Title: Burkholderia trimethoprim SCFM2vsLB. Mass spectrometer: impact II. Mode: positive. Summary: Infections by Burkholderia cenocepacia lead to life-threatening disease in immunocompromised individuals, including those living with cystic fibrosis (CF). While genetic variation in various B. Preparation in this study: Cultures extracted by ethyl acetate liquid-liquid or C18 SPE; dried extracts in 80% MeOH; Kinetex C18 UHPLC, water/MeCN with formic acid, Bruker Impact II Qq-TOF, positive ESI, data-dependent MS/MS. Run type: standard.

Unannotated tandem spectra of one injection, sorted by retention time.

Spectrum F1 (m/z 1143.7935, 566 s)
mass/charge:
376.2607 393.2870 377.2644 768.5380 394.2879 769.5378 751.5113 378.2672
relative abundance:
100 46 25 16 14 6 4 3

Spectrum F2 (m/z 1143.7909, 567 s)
mass/charge:
376.2607 393.2873 377.2644 768.5352 394.2888 769.5394 751.5106 378.2649
relative abundance:
100 43 23 14 13 6 5 2

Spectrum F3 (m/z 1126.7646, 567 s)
mass/charge:
376.2609 751.5110 377.2636 752.5148 394.2709 378.2649 753.5162
relative abundance:
100 31 23 13 4 3 3

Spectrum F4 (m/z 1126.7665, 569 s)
mass/charge:
376.2605 751.5118 377.2646 752.5159 394.2715 753.5196 378.2676
relative abundance:
100 28 20 12 3 3 2

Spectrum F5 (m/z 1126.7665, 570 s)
mass/charge:
376.2597 751.5092 377.2627 752.5137 394.2714 753.5175
relative abundance:
100 31 23 15 4 3

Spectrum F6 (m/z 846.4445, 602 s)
mass/charge:
119.0860 415.2119 135.0808 432.2376 437.1946 416.2152 120.0895 281.1414 433.2397 147.0648 129.0557
relative abundance:
100 43 32 20 13 12 11 9 6 5 5

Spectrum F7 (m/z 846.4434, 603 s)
mass/charge:
119.0859 415.2123 135.0808 432.2386 437.1941 416.2166 281.1386 120.0900 433.2426 129.0549 147.0659 136.0851
relative abundance:
100 45 34 21 12 11 9 7 7 6 5 3

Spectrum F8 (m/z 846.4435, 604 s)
mass/charge:
119.0857 415.2113 135.0807 432.2370 416.2145 437.1935 281.1382 120.0891 129.0547 147.0654 433.2410 136.0849
relative abundance:
100 47 33 23 12 10 9 9 5 5 5 3

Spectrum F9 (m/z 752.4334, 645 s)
mass/charge:
437.1929 438.1948 338.2308 439.1974
relative abundance:
100 28 16 5

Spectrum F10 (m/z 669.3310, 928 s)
mass/charge:
181.0261 669.3295 369.1832 83.0495 313.1205 189.0310 245.0938 283.1092 227.0464 370.1857 147.1168 241.0616 557.2042 613.2690
relative abundance:
100 97 54 45 42 22 19 19 18 10 8 8 7 7

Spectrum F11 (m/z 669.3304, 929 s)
mass/charge:
669.3287 181.0257 369.1825 313.1205 83.0493 189.0314 283.1086 227.0470 245.0943 370.1842 557.2068 613.2659 314.1231 147.1165
relative abundance:
100 90 53 41 36 24 22 17 15 8 8 7 6 6

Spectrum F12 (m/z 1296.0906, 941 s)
mass/charge:
659.2866 1296.0819 660.2902 977.9356 977.4318 978.4364 637.3026 1293.6112 975.4564 1294.1051 661.2886 638.3065 975.9584 974.9597
relative abundance:
100 36 35 26 22 20 15 10 9 9 8 7 7 7

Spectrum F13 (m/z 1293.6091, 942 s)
mass/charge:
659.2870 637.3039 977.9368 660.2886 977.4346 638.3083 1293.6044 978.4381 975.4616 974.9559 975.9590 654.3344 1291.6241 659.7827
relative abundance:
100 39 29 28 24 18 17 15 11 10 9 8 7 4

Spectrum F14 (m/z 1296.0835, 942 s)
mass/charge:
659.2872 1296.0829 660.2916 977.9363 977.4375 978.4399 637.3065 1293.6051 1294.1047 975.4605 661.2936 974.9562 978.9374 638.3124
relative abundance:
100 38 37 28 27 17 14 12 10 9 8 7 6 6

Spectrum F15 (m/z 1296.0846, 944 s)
mass/charge:
659.2869 1296.0842 660.2911 977.4362 977.9374 978.4373 637.3056 1294.1034 1293.6083 975.4624 974.9537 638.3114 661.2913 978.9391
relative abundance:
100 40 37 24 23 17 15 11 10 9 8 7 6 5

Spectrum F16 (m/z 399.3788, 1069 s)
mass/charge:
338.3418 339.3457 83.0863 114.0918
relative abundance:
100 26 14 10

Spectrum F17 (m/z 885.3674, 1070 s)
mass/charge:
119.0857 885.3660 91.0547 120.0892 689.2378 377.0554 767.2886 649.2107 83.0498
relative abundance:
100 47 15 9 7 7 6 5 4

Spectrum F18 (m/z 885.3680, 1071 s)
mass/charge:
119.0859 885.3668 91.0549 120.0893 689.2440 767.2889 807.3217 83.0497 649.2123 377.0574
relative abundance:
100 56 16 7 6 6 5 5 5 5

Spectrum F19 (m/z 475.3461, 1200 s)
mass/charge:
475.3447 193.0166 249.0787 150.9698 283.0844 267.0909 209.0105 136.9540 211.0271 194.0167 152.9491 227.0227 166.9652 265.0748
relative abundance:
100 72 25 20 17 17 15 13 13 12 11 11 10 10

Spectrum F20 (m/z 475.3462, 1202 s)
mass/charge:
475.3449 193.0167 249.0788 150.9695 209.0122 211.0279 267.0915 136.9541 283.0862 152.9482 227.0212 194.0182 166.9653 265.0744
relative abundance:
100 77 26 18 16 16 16 15 15 14 12 12 11 9

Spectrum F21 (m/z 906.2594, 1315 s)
mass/charge:
906.2571 355.0701 221.0843 239.0955 359.0285 281.0507 341.0169 73.0467 147.0658 299.0616 149.0452 225.0431 429.0894 207.0328
relative abundance:
100 87 70 52 47 46 45 45 45 44 39 35 32 24

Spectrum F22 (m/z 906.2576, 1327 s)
mass/charge:
906.2581 355.0706 221.0847 359.0288 239.0957 281.0517 147.0655 149.0455 73.0470 341.0190 299.0624 225.0432 429.0893 207.0328
relative abundance:
100 97 70 57 57 53 51 49 49 47 45 44 34 25

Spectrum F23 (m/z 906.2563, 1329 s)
mass/charge:
906.2593 355.0706 221.0847 239.0954 359.0291 73.0469 299.0616 341.0181 281.0520 147.0660 149.0449 225.0428 429.0880 207.0326
relative abundance:
100 89 74 54 53 48 48 47 44 42 42 42 35 28

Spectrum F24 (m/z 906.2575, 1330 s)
mass/charge:
906.2603 355.0708 221.0845 239.0958 359.0289 147.0655 299.0620 341.0192 73.0470 281.0518 149.0451 429.0896 225.0435 356.0714
relative abundance:
100 78 66 51 45 43 42 41 41 40 38 34 33 26

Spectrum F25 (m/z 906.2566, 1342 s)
mass/charge:
906.2573 355.0703 221.0847 359.0284 239.0949 149.0443 281.0505 299.0620 341.0181 73.0468 225.0431 147.0657 429.0890 207.0324
relative abundance:
100 89 79 55 53 50 50 50 47 45 43 43 40 29

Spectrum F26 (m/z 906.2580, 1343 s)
mass/charge:
906.2574 355.0696 221.0842 341.0171 239.0945 359.0280 299.0622 281.0511 73.0469 149.0452 147.0655 225.0434 429.0883 207.0323
relative abundance:
100 99 82 59 53 52 49 48 48 48 43 40 38 27

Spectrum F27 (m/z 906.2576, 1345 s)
mass/charge:
906.2580 355.0694 221.0837 359.0283 239.0949 147.0649 341.0179 281.0507 149.0445 73.0467 299.0618 225.0426 429.0869 207.0319
relative abundance:
100 88 84 53 51 47 47 47 45 44 43 43 32 29

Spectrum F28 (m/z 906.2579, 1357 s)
mass/charge:
906.2557 355.0699 221.0842 239.0945 359.0285 299.0608 341.0178 73.0470 149.0445 225.0433 281.0513 147.0654 429.0883 356.0703
relative abundance:
100 86 69 54 54 48 46 45 45 44 44 40 36 27

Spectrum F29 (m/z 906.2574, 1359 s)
mass/charge:
906.2549 355.0695 221.0842 239.0950 299.0613 359.0274 73.0468 341.0174 149.0446 147.0648 281.0509 225.0427 429.0881 207.0314
relative abundance:
100 92 64 57 54 53 50 46 42 41 41 35 35 27
